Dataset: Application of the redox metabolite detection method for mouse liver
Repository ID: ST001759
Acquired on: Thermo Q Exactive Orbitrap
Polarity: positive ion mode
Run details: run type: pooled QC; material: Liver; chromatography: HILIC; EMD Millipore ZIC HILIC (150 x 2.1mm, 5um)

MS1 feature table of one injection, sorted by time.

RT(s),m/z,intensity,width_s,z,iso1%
278,444.308,2.7e4,36,-,-
279,275.258,3.8e4,177,-,-
279,835.755,3.1e4,17,-,-
279,600.467,2.9e4,38,-,-
279,180.159,2.8e4,32,-,-
279,131.086,2.7e4,81,-,-
279,314.146,2.6e4,26,-,-
279,154.086,2.4e4,71,-,-
279,759.220,2.3e4,18,-,-
279,292.284,2.1e4,11,-,-
281,247.226,3.1e4,276,-,-
281,220.177,3.1e4,124,-,-
281,139.075,2.7e4,26,-,-
282,658.509,2.6e4,8,-,-
284,242.222,6.5e4,62,-,-
284,533.387,4.7e4,201,-,-
284,682.596,3.8e4,111,-,-
284,169.122,3.5e4,274,-,-
284,239.128,2.9e4,47,-,-
284,226.081,2.5e4,12,-,-
284,405.300,2.5e4,24,-,-
284,361.222,2.4e4,14,-,-
284,144.175,2.4e4,18,-,-
284,231.159,2.2e4,12,-,-
284,376.305,1.9e4,26,-,-
285,364.136,4.4e4,102,-,-
285,149.060,4.1e4,217,-,-
285,277.237,3.5e4,177,-,-
285,196.126,3.1e4,23,-,-
285,180.102,2.4e4,14,-,-
285,527.434,2.3e4,14,-,-
285,638.571,2.3e4,11,-,-
285,574.494,2.1e4,18,-,-
285,376.060,2.1e4,15,-,-
287,400.254,5.4e4,83,-,-
287,288.253,2.9e4,36,-,-
287,197.154,2.6e4,14,-,-
287,126.091,2.2e4,12,-,-
288,410.186,3.0e4,86,-,-
288,125.037,2.0e4,15,-,-
290,123.080,2.8e4,56,-,-
290,91.054,2.6e4,21,-,-
291,210.050,5.5e4,21,-,-
291,236.113,2.7e4,20,-,-
291,113.035,2.5e4,14,-,-
291,322.258,2.5e4,12,-,-
291,343.188,2.3e4,24,-,-
293,291.253,4.2e4,268,-,-
293,621.439,4.2e4,212,-,-
293,214.253,4.0e4,239,-,-
293,306.300,3.8e4,235,-,-
293,489.361,3.3e4,195,-,-
293,158.190,3.0e4,59,-,-
293,256.175,2.7e4,63,-,-
293,138.055,2.3e4,23,-,-
293,549.413,2.1e4,12,-,-
294,289.040,6.5e4,20,-,-
294,185.117,3.0e4,80,-,-
294,200.201,2.6e4,12,-,-
294,103.054,2.6e4,12,-,-
294,550.628,2.0e4,17,-,-
296,280.162,3.4e4,56,-,-
296,118.065,3.3e4,63,-,-
296,294.263,2.7e4,17,-,-
296,907.848,2.4e4,29,-,-
296,685.615,2.2e4,23,-,-
297,427.074,5.9e4,21,-,-
297,109.101,2.9e4,74,-,-
297,311.022,2.9e4,9,-,-
297,759.220,2.8e4,48,-,-
297,127.112,2.7e4,29,-,-
299,173.067,2.5e4,9,-,-
299,150.091,1.9e4,23,-,-
300,167.154,2.7e4,17,-,-
300,185.092,2.5e4,18,-,-
300,411.179,2.4e4,14,-,-
300,177.112,2.2e4,15,-,-
302,710.627,2.7e4,20,-,-
302,377.326,2.4e4,30,-,-
302,180.159,2.3e4,47,-,-
303,193.159,2.9e4,118,-,-
303,185.154,2.0e4,14,-,-
305,207.018,2.5e4,18,-,-
306,191.128,2.2e4,26,-,-
308,188.129,3.4e4,69,-,-
308,153.127,2.6e4,11,-,-
308,432.387,2.1e4,12,-,-
308,184.133,1.9e4,14,-,-
309,448.350,3.9e4,206,-,-
309,201.087,3.7e4,38,-,-
309,166.107,2.7e4,23,-,-
309,340.267,2.2e4,23,-,-
309,195.088,1.8e4,15,-,-
311,796.540,2.7e4,15,-,-
311,122.060,2.7e4,68,-,-
311,293.174,2.4e4,9,-,-
311,293.196,2.4e4,12,-,-
311,249.206,2.3e4,11,-,-
311,483.408,2.0e4,15,-,-
312,404.236,3.8e4,215,-,-
312,103.956,2.7e4,86,-,-
312,174.112,2.6e4,21,-,-
312,901.802,2.4e4,29,-,-
312,138.055,1.8e4,11,-,-
315,138.043,4.8e4,20,-,-
315,115.075,2.8e4,21,-,-
315,277.179,2.6e4,30,-,-
315,200.201,2.6e4,14,-,-
315,251.070,2.0e4,14,-,-
317,175.002,5.1e4,20,-,-
317,425.363,3.1e4,109,-,-
317,164.136,2.6e4,17,-,-
317,346.310,2.5e4,36,-,-
317,658.509,2.4e4,26,-,-
318,616.477,2.5e4,9,-,-
318,294.263,2.4e4,26,-,-
318,170.118,2.2e4,9,-,-
320,181.122,3.0e4,98,-,-
320,142.086,2.9e4,20,-,-
320,185.154,2.4e4,12,-,-
320,189.149,2.3e4,51,-,-
321,329.159,2.4e4,39,-,-
321,228.098,2.1e4,14,-,-
321,629.553,2.1e4,12,-,-
323,417.376,2.2e4,38,-,-
324,79.021,2.4e4,21,-,-
324,795.724,2.0e4,24,-,-
326,173.092,2.6e4,18,-,-
326,445.119,2.3e4,12,-,-
326,388.342,2.3e4,26,-,-
326,230.175,2.1e4,18,-,-
326,220.199,2.0e4,23,-,-
327,202.922,2.3e4,20,-,-
327,410.969,2.1e4,11,-,-
327,766.689,1.9e4,12,-,-
327,149.014,1.8e4,17,-,-
329,279.180,2.9e4,21,-,-
329,249.206,2.4e4,6,-,-
329,157.086,1.8e4,8,-,-
330,118.068,3.3e4,308,-,-
330,300.201,2.9e4,32,-,-
330,81.045,2.1e4,14,-,-
330,111.055,1.8e4,33,-,-
332,150.027,4.1e4,422,-,-
332,183.102,3.2e4,387,-,-
332,216.058,3.1e4,11,-,-
332,760.218,2.1e4,11,-,-
333,494.352,1.9e4,12,-,-
335,138.091,3.1e4,231,-,-
336,176.066,5.7e4,18,-,-
336,229.086,3.2e4,48,-,-
336,234.149,2.7e4,47,-,-
336,228.207,2.5e4,59,-,-
336,222.112,2.4e4,12,-,-
336,477.397,1.9e4,9,-,-
338,229.199,3.1e4,113,-,-
338,580.322,3.1e4,32,-,-
338,140.959,2.4e4,32,-,-
338,411.179,2.4e4,8,-,-
338,144.175,2.4e4,75,-,-
338,262.143,2.2e4,11,-,-
338,522.383,2.1e4,9,-,-
338,259.190,2.1e4,8,-,-
338,284.294,2.1e4,17,-,-
338,316.188,1.8e4,33,-,-
338,304.205,1.8e4,23,-,-
338,221.074,1.8e4,9,-,-
339,413.266,3.1e4,53,-,-
339,305.171,2.9e4,91,-,-
339,685.202,2.9e4,103,-,-
339,74.098,2.8e4,12,-,-
339,344.892,2.8e4,18,-,-
339,183.138,2.3e4,35,-,-
339,178.131,2.3e4,14,-,-
339,708.512,2.2e4,30,-,-
339,371.162,2.1e4,29,-,-
339,907.770,2.1e4,33,-,-
339,189.149,2.1e4,14,-,-
341,293.174,3.0e4,12,-,-
341,212.164,2.6e4,71,-,-
341,439.381,2.5e4,24,-,-
341,118.065,2.5e4,12,-,-
341,157.122,2.1e4,14,-,-
341,195.088,2.1e4,21,-,-
341,218.138,1.9e4,9,-,-
342,388.341,2.5e4,18,-,-
342,378.357,2.3e4,45,-,-
342,126.091,1.9e4,9,-,-
344,237.169,3.8e4,250,-,-
344,249.206,2.6e4,9,-,-
344,361.222,2.4e4,26,-,-
345,251.089,1.9e4,11,-,-
347,362.217,3.6e4,11,-,-
347,372.319,3.4e4,98,-,-
347,163.079,2.1e4,11,-,-
347,112.076,1.9e4,9,-,-
349,141.139,2.4e4,20,-,-
350,204.132,6.7e4,17,-,-
350,410.104,4.6e4,18,-,-
350,232.169,4.1e4,339,-,-
350,322.258,3.3e4,42,-,-
350,145.049,3.2e4,21,-,-
350,170.118,2.6e4,29,-,-
350,279.180,2.5e4,23,-,-
350,270.084,1.9e4,18,-,-
352,277.179,3.5e4,186,-,-
352,202.119,3.4e4,18,-,-
352,256.175,2.8e4,106,-,-
352,416.214,2.5e4,54,-,-
352,217.107,2.5e4,59,-,-
353,186.112,3.1e4,35,-,-
353,137.040,3.0e4,11,-,-
353,490.400,2.6e4,39,-,-
353,142.086,2.5e4,54,-,-
353,223.063,2.1e4,12,-,-
353,445.120,1.9e4,15,-,-
355,138.043,6.7e4,18,-,-
355,85.028,5.4e4,17,-,-
355,229.235,3.8e4,462,-,-
355,233.174,3.8e4,667,-,-
355,205.120,3.6e4,11,-,-
355,338.341,3.5e4,152,-,-
355,197.154,3.1e4,57,-,-
355,559.149,2.9e4,11,-,-
355,200.201,2.7e4,50,-,-
355,752.513,2.6e4,17,-,-
355,239.102,2.4e4,12,-,-
355,262.143,2.3e4,14,-,-
355,422.383,2.0e4,15,-,-
355,79.021,2.0e4,14,-,-
356,308.279,4.7e4,235,-,-
356,204.110,3.9e4,20,-,-
356,284.331,3.8e4,192,-,-
356,211.169,3.7e4,127,-,-
356,342.177,3.2e4,15,-,-
356,116.071,2.7e4,89,-,-
356,284.294,2.1e4,24,-,-
358,266.914,3.3e4,152,-,-
358,332.999,3.2e4,185,-,-
358,169.086,2.3e4,48,-,-
359,289.273,4.9e4,357,-,-
359,115.075,3.5e4,41,-,-
359,180.159,2.6e4,15,-,-
359,127.112,2.3e4,30,-,-
359,522.384,2.2e4,15,-,-
361,118.093,5.3e4,23,-,-
361,158.190,2.7e4,89,-,-
361,195.088,2.6e4,11,-,-
362,101.096,5.2e4,18,-,-
362,118.071,2.8e4,15,-,-
362,509.323,2.7e4,23,-,-
362,654.565,2.7e4,33,-,-
362,82.014,2.2e4,20,-,-
362,191.111,2.0e4,36,-,-
362,88.021,1.9e4,15,-,-
364,118.122,6.4e4,6,-,-
364,239.128,2.7e4,68,-,-
364,157.122,2.6e4,15,-,-
364,140.107,2.5e4,27,-,-
364,580.322,2.4e4,32,-,-
364,222.112,2.3e4,65,-,-
364,159.065,2.3e4,30,-,-
364,196.126,2.2e4,14,-,-
364,322.258,1.9e4,18,-,-
365,322.910,4.6e4,202,-,-
365,332.005,3.1e4,192,-,-
365,151.062,3.1e4,18,-,-
365,81.045,2.8e4,36,-,-
365,156.102,2.5e4,38,-,-
367,167.107,5.0e4,292,-,-
367,118.101,3.0e4,12,-,-
367,496.420,2.8e4,30,-,-
367,174.112,2.5e4,23,-,-
367,181.122,2.3e4,89,-,-
368,171.076,4.0e4,18,-,-
368,143.082,3.1e4,56,-,-
368,140.068,3.0e4,18,-,-
368,152.054,2.9e4,12,-,-
368,227.200,1.9e4,12,-,-
370,118.094,6.3e4,12,-,-
370,241.154,5.6e4,243,-,-
370,176.139,5.0e4,17,-,-
370,556.441,4.7e4,60,-,-
370,337.143,3.4e4,39,-,-
370,405.299,3.2e4,139,-,-
370,539.162,2.4e4,17,-,-
370,167.154,2.4e4,15,-,-
370,601.522,2.3e4,23,-,-
370,445.120,2.2e4,14,-,-
371,251.046,4.0e4,253,-,-
371,170.118,3.2e4,92,-,-
371,84.044,3.1e4,24,-,-
371,217.107,3.1e4,173,-,-
371,249.061,3.0e4,15,-,-
371,490.400,2.8e4,42,-,-
371,759.571,2.8e4,44,-,-
371,234.144,2.7e4,18,-,-
371,786.598,2.6e4,23,-,-
371,522.383,2.6e4,14,-,-
371,343.188,2.3e4,29,-,-
371,131.118,2.3e4,15,-,-
373,129.066,3.5e4,23,-,-
373,510.310,2.6e4,14,-,-
373,464.144,2.6e4,59,-,-
373,126.091,2.5e4,23,-,-
373,411.179,2.5e4,15,-,-
373,111.117,2.2e4,18,-,-
374,238.180,2.9e4,77,-,-
374,242.284,2.6e4,42,-,-
374,185.117,2.5e4,50,-,-
376,220.133,4.0e4,72,-,-
376,102.055,2.7e4,32,-,-
376,233.003,2.7e4,15,-,-
376,900.799,2.4e4,15,-,-
376,247.166,2.1e4,8,-,-
376,91.054,2.1e4,24,-,-
377,164.136,2.6e4,36,-,-
377,527.434,2.5e4,23,-,-
377,125.037,1.9e4,12,-,-
379,251.070,2.8e4,29,-,-
379,378.357,2.6e4,20,-,-
379,230.175,2.6e4,80,-,-
379,165.091,2.2e4,26,-,-
379,177.112,2.0e4,15,-,-
379,272.258,1.8e4,14,-,-
380,190.050,5.3e4,51,-,-
380,262.143,2.1e4,14,-,-
380,195.138,2.1e4,36,-,-
382,712.643,3.0e4,36,-,-
382,220.199,2.6e4,38,-,-
382,300.201,2.4e4,6,-,-
382,71.085,1.6e4,12,-,-
383,234.149,2.1e4,11,-,-
383,417.377,2.0e4,17,-,-
383,254.175,1.7e4,15,-,-
385,494.352,2.2e4,17,-,-
386,173.201,2.8e4,26,-,-
386,155.047,2.4e4,12,-,-
386,284.294,1.9e4,17,-,-
388,201.087,3.5e4,24,-,-
388,131.086,2.7e4,35,-,-
388,329.159,2.5e4,41,-,-
388,317.149,2.2e4,53,-,-
388,313.176,2.1e4,15,-,-
388,369.351,1.8e4,12,-,-
388,187.133,1.8e4,14,-,-
389,127.112,2.4e4,89,-,-
389,370.432,2.3e4,24,-,-
389,223.064,2.0e4,20,-,-
389,702.534,2.0e4,11,-,-
391,361.222,2.3e4,12,-,-
392,145.985,2.5e4,68,-,-
392,229.199,2.5e4,62,-,-
392,112.051,2.1e4,12,-,-
392,177.112,2.0e4,32,-,-
394,141.066,3.2e4,29,-,-
394,874.783,2.8e4,21,-,-
394,116.016,2.3e4,29,-,-
394,213.185,1.8e4,9,-,-
395,838.162,2.9e4,18,-,-
395,183.138,2.7e4,14,-,-
395,159.076,2.2e4,15,-,-
395,174.112,2.0e4,18,-,-
395,121.101,2.0e4,20,-,-
395,244.092,2.0e4,9,-,-
397,174.998,3.6e4,27,-,-
397,96.957,2.3e4,14,-,-
397,425.287,1.7e4,14,-,-
398,189.149,2.3e4,12,-,-
398,222.098,2.2e4,26,-,-
398,425.364,2.2e4,91,-,-
398,445.335,1.9e4,32,-,-
398,100.039,1.8e4,15,-,-
400,261.144,3.5e4,14,-,-
400,123.080,3.2e4,196,-,-
400,220.177,3.1e4,151,-,-
400,99.055,2.9e4,109,-,-
400,417.238,1.9e4,15,-,-
400,285.200,1.7e4,17,-,-
401,169.086,2.3e4,41,-,-
401,205.118,2.2e4,11,-,-
401,196.980,2.0e4,21,-,-
403,185.154,2.4e4,14,-,-
403,589.449,2.1e4,26,-,-
403,510.311,2.1e4,29,-,-
403,204.044,1.7e4,14,-,-
404,334.338,2.5e4,48,-,-
404,144.175,2.4e4,32,-,-
404,600.467,2.1e4,24,-,-
404,417.376,2.1e4,12,-,-
404,794.721,1.7e4,15,-,-
404,152.057,1.6e4,8,-,-
404,248.143,1.5e4,14,-,-
406,153.127,2.5e4,39,-,-
406,288.253,2.1e4,24,-,-
406,87.044,2.1e4,47,-,-
406,436.303,1.9e4,24,-,-
407,221.110,5.1e4,12,-,-
407,122.060,2.6e4,137,-,-
407,293.195,2.0e4,18,-,-
